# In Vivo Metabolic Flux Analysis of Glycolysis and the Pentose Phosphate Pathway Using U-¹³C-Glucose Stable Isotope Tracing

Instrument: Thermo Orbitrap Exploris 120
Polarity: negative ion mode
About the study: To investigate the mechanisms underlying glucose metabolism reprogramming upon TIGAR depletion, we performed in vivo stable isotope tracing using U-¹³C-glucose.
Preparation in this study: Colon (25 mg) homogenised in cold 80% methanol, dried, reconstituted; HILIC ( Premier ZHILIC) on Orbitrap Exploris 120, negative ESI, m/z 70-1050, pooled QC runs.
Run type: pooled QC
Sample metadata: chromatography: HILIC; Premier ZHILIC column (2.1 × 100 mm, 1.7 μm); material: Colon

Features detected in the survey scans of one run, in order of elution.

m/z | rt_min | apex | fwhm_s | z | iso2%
174.884 | 0.86 | 8.6e4 | 2 | - | -
159.896 | 0.86 | 8.3e4 | 2 | - | -
186.847 | 0.86 | 8.0e4 | 2 | - | -
236.872 | 0.86 | 7.0e4 | 2 | - | -
213.866 | 0.86 | 6.6e4 | 2 | - | -
167.873 | 0.86 | 5.5e4 | 2 | - | -
234.936 | 0.86 | 5.4e4 | 2 | - | -
188.844 | 0.86 | 4.7e4 | 2 | - | -
217.018 | 0.87 | 3.8e5 | 4 | 1 | 5
321.095 | 0.90 | 1.0e5 | 10 | - | -
228.160 | 0.91 | 9.0e4 | 11 | 1 | -
244.028 | 0.91 | 8.0e4 | 4 | - | -
161.045 | 0.92 | 5.3e4 | 4 | - | -
218.049 | 0.92 | 4.8e4 | 5 | - | -
184.061 | 0.92 | 3.7e5 | 4 | 1 | -
263.044 | 0.92 | 2.4e5 | 4 | 1 | 32
326.993 | 0.92 | 1.6e5 | 4 | 1 | -
259.046 | 0.92 | 1.2e5 | 5 | 1 | -
217.035 | 0.93 | 5.1e4 | 6 | - | -
189.034 | 0.95 | 3.6e5 | 4 | 1 | 5
159.939 | 0.95 | 1.5e5 | 31 | - | -
161.914 | 0.97 | 1.7e5 | 12 | - | -
160.935 | 0.98 | 2.3e5 | 27 | - | -
371.244 | 0.98 | 4.4e4 | 15 | - | -
311.223 | 0.99 | 1.6e5 | 15 | - | -
233.867 | 0.99 | 8.7e4 | 13 | - | -
199.851 | 0.99 | 5.0e4 | 14 | - | -
150.989 | 1.00 | 1.9e5 | 4 | - | -
195.906 | 1.00 | 1.6e5 | 12 | - | -
168.999 | 1.00 | 1.2e5 | 4 | - | -
304.979 | 1.00 | 1.0e5 | 13 | - | -
157.087 | 1.00 | 6.9e4 | 19 | - | -
192.911 | 1.00 | 5.6e4 | 11 | - | -
183.103 | 1.00 | 4.1e4 | 8 | - | -
236.954 | 1.00 | 3.9e4 | 13 | - | -
164.039 | 1.01 | 1.5e5 | 5 | 1 | -
176.895 | 1.01 | 5.4e4 | 12 | - | -
196.903 | 1.01 | 4.8e4 | 10 | - | -
238.913 | 1.01 | 1.1e5 | 14 | - | -
166.051 | 1.01 | 6.1e4 | 5 | - | -
165.837 | 1.01 | 5.0e4 | 9 | - | -
290.894 | 1.02 | 5.8e4 | 15 | - | -
163.840 | 1.02 | 5.3e4 | 8 | - | -
217.854 | 1.03 | 1.3e5 | 14 | - | -
279.995 | 1.03 | 1.0e5 | 4 | 1 | 8
316.890 | 1.03 | 6.2e4 | 8 | - | -
214.859 | 1.03 | 5.5e4 | 19 | - | -
179.883 | 1.03 | 4.7e4 | 2 | - | -
187.875 | 1.03 | 4.5e4 | 15 | - | -
190.859 | 1.03 | 4.0e4 | 8 | - | -
357.003 | 1.03 | 4.0e4 | 4 | - | -
229.930 | 1.04 | 2.2e5 | 20 | - | -
153.982 | 1.04 | 1.5e5 | 4 | - | -
320.074 | 1.05 | 4.8e4 | 4 | - | -
293.055 | 1.06 | 1.5e5 | 4 | 1 | 29
203.002 | 1.06 | 1.1e5 | 3 | - | -
281.089 | 1.06 | 8.2e4 | 5 | - | -
251.079 | 1.06 | 5.5e4 | 4 | - | -
289.897 | 1.07 | 1.5e5 | 15 | - | -
196.994 | 1.07 | 1.0e5 | 15 | - | -
261.007 | 1.07 | 7.3e4 | 2 | - | -
174.955 | 1.07 | 5.0e4 | 31 | - | -
211.919 | 1.08 | 3.0e5 | 29 | - | -
154.947 | 1.08 | 2.7e5 | 15 | - | -
208.119 | 1.08 | 2.4e5 | 29 | 1 | -
159.030 | 1.08 | 1.9e5 | 3 | 1 | -
172.958 | 1.08 | 1.7e5 | 28 | - | -
243.172 | 1.08 | 1.6e5 | 4 | 1 | -
167.046 | 1.08 | 5.6e4 | 5 | - | -
210.921 | 1.08 | 5.0e4 | 16 | - | -
178.984 | 1.08 | 4.1e4 | 15 | - | -
233.013 | 1.09 | 9.6e4 | 4 | - | -
232.925 | 1.09 | 7.9e4 | 4 | - | -
162.077 | 1.09 | 7.8e4 | 3 | - | -
214.145 | 1.09 | 5.7e4 | 7 | - | -
204.124 | 1.09 | 2.4e5 | 7 | 1 | -
165.056 | 1.10 | 5.2e4 | 5 | - | -
203.087 | 1.12 | 2.0e5 | 5 | - | -
201.071 | 1.12 | 8.0e4 | 5 | - | -
299.007 | 1.13 | 2.8e5 | 4 | - | -
205.048 | 1.13 | 1.4e5 | 4 | - | -
301.002 | 1.13 | 1.0e5 | 4 | 1 | 20
221.023 | 1.13 | 5.6e4 | 4 | - | -
281.034 | 1.13 | 4.6e4 | 5 | - | -
255.017 | 1.13 | 4.5e4 | 5 | - | -
256.015 | 1.13 | 4.3e4 | 3 | - | -
300.005 | 1.13 | 4.2e5 | 4 | - | -
389.122 | 1.13 | 3.3e5 | 3 | 1 | -
202.079 | 1.13 | 3.0e5 | 7 | - | -
265.069 | 1.13 | 9.3e4 | 4 | - | -
275.960 | 1.13 | 6.3e4 | 5 | - | -
173.118 | 1.13 | 5.9e4 | 10 | - | -
287.051 | 1.13 | 5.0e4 | 5 | - | -
338.958 | 1.13 | 4.5e4 | 4 | - | -
268.044 | 1.14 | 1.5e5 | 3 | 1 | -
161.022 | 1.14 | 1.4e5 | 2 | - | -
160.038 | 1.14 | 1.1e5 | 2 | - | -
265.057 | 1.14 | 7.9e4 | 4 | - | -
303.025 | 1.14 | 7.4e4 | 4 | - | -
322.984 | 1.14 | 6.7e4 | 3 | - | -
250.976 | 1.14 | 5.3e4 | 3 | - | -
382.013 | 1.15 | 4.6e4 | 20 | - | -
264.981 | 1.16 | 9.5e4 | 3 | - | -
246.992 | 1.16 | 4.9e4 | 3 | - | -
227.997 | 1.17 | 3.0e5 | 3 | 1 | -
250.986 | 1.17 | 1.2e5 | 4 | - | -
249.988 | 1.17 | 9.9e4 | 4 | - | -
233.972 | 1.18 | 3.9e5 | 4 | - | -
273.171 | 1.18 | 4.2e4 | 9 | - | -
294.014 | 1.19 | 5.3e4 | 5 | - | -
358.983 | 1.20 | 1.6e5 | 5 | - | -
172.098 | 1.20 | 1.5e5 | 7 | 1 | -
348.004 | 1.20 | 9.7e4 | 4 | - | -
329.085 | 1.20 | 9.4e4 | 4 | 1 | -
364.020 | 1.20 | 9.1e4 | 4 | - | -
309.095 | 1.20 | 7.1e4 | 5 | 1 | -
247.973 | 1.20 | 6.0e4 | 5 | - | -
349.013 | 1.20 | 5.3e4 | 4 | - | -
368.103 | 1.20 | 4.4e4 | 5 | - | -
246.976 | 1.20 | 4.1e4 | 5 | - | -
384.025 | 1.21 | 2.4e5 | 5 | 1 | 13
333.113 | 1.21 | 1.9e5 | 7 | 1 | -
312.095 | 1.21 | 1.3e5 | 5 | 1 | -
323.007 | 1.21 | 8.8e4 | 5 | - | -
357.986 | 1.21 | 7.4e4 | 5 | - | -
359.982 | 1.21 | 5.6e4 | 5 | - | -
238.836 | 1.21 | 3.9e4 | 11 | - | -
257.078 | 1.22 | 7.5e4 | 4 | 1 | -
360.980 | 1.22 | 5.6e4 | 5 | - | -
394.960 | 1.22 | 4.6e4 | 6 | - | -
322.009 | 1.22 | 4.2e4 | 5 | - | -
386.002 | 1.23 | 4.4e4 | 5 | 1 | -
160.038 | 1.23 | 1.1e5 | 2 | - | -
161.022 | 1.23 | 9.9e4 | 2 | - | -
236.093 | 1.24 | 7.9e4 | 7 | - | -
392.011 | 1.24 | 6.8e4 | 7 | - | -
218.997 | 1.24 | 5.8e4 | 3 | - | -
244.046 | 1.24 | 5.8e4 | 3 | - | -
163.840 | 1.25 | 6.3e4 | 8 | - | -
209.823 | 1.25 | 5.6e4 | 6 | - | -
195.906 | 1.27 | 1.7e5 | 11 | 1 | -
218.958 | 1.27 | 1.2e5 | 32 | - | -
196.903 | 1.27 | 5.1e4 | 11 | - | -
369.925 | 1.27 | 4.6e4 | 8 | - | -
199.851 | 1.27 | 4.2e4 | 8 | - | -
210.931 | 1.27 | 4.1e4 | 6 | - | -
204.034 | 1.27 | 3.9e4 | 9 | - | -
160.935 | 1.27 | 2.0e5 | 18 | - | -
161.914 | 1.27 | 1.3e5 | 8 | - | -
288.899 | 1.27 | 1.2e5 | 7 | - | -
304.979 | 1.27 | 1.1e5 | 11 | - | -
238.913 | 1.27 | 8.9e4 | 5 | - | -
165.837 | 1.27 | 6.2e4 | 10 | - | -
176.895 | 1.27 | 6.2e4 | 13 | - | -
214.859 | 1.27 | 5.2e4 | 7 | - | -
236.953 | 1.27 | 4.2e4 | 11 | - | -
313.933 | 1.28 | 6.1e4 | 7 | - | -
256.888 | 1.28 | 5.5e4 | 4 | - | -
232.869 | 1.28 | 5.0e4 | 8 | - | -
272.883 | 1.28 | 4.8e4 | 5 | - | -
316.890 | 1.28 | 4.4e4 | 5 | - | -
271.940 | 1.29 | 2.9e5 | 29 | - | -
234.098 | 1.29 | 1.3e5 | 4 | 1 | -
370.923 | 1.29 | 5.7e4 | 10 | - | -
220.912 | 1.29 | 4.7e4 | 4 | - | -
217.854 | 1.30 | 1.0e5 | 12 | - | -
211.929 | 1.30 | 7.2e4 | 8 | - | -
188.879 | 1.30 | 4.1e4 | 12 | - | -
263.969 | 1.31 | 1.4e5 | 3 | - | -
246.955 | 1.31 | 1.0e5 | 3 | - | -
262.971 | 1.31 | 8.0e4 | 3 | - | -
236.992 | 1.31 | 7.5e4 | 12 | - | -
285.207 | 1.31 | 1.2e5 | 10 | 1 | -
206.082 | 1.31 | 5.9e4 | 6 | - | -
226.830 | 1.32 | 1.4e5 | 2 | - | -
222.077 | 1.33 | 8.8e4 | 4 | - | -
255.098 | 1.34 | 3.0e5 | 4 | 1 | -
370.974 | 1.34 | 9.8e4 | 4 | - | -
315.120 | 1.34 | 5.5e4 | 4 | - | -
169.018 | 1.35 | 7.6e4 | 3 | - | -
202.108 | 1.35 | 2.0e5 | 7 | - | -
291.076 | 1.35 | 8.0e4 | 3 | - | -
158.119 | 1.35 | 6.8e4 | 7 | - | -
382.980 | 1.35 | 6.6e4 | 3 | - | -
334.958 | 1.35 | 5.8e4 | 4 | - | -
337.954 | 1.35 | 5.0e4 | 4 | - | -
328.040 | 1.35 | 4.0e4 | 3 | - | -
293.073 | 1.35 | 3.9e4 | 2 | - | -
299.980 | 1.36 | 3.8e5 | 3 | - | -
339.064 | 1.36 | 2.4e5 | 3 | 1 | -
335.957 | 1.36 | 1.7e5 | 3 | - | -
159.939 | 1.36 | 1.6e5 | 25 | 1 | -
341.039 | 1.36 | 1.2e5 | 4 | - | -
247.973 | 1.36 | 1.2e5 | 3 | - | -
300.977 | 1.36 | 1.0e5 | 4 | - | -
223.930 | 1.36 | 5.7e4 | 4 | - | -
181.018 | 1.36 | 4.3e4 | 4 | - | -
360.997 | 1.37 | 3.7e5 | 4 | 1 | 10
325.053 | 1.37 | 3.4e5 | 4 | 1 | 15
298.982 | 1.37 | 2.6e5 | 3 | - | -
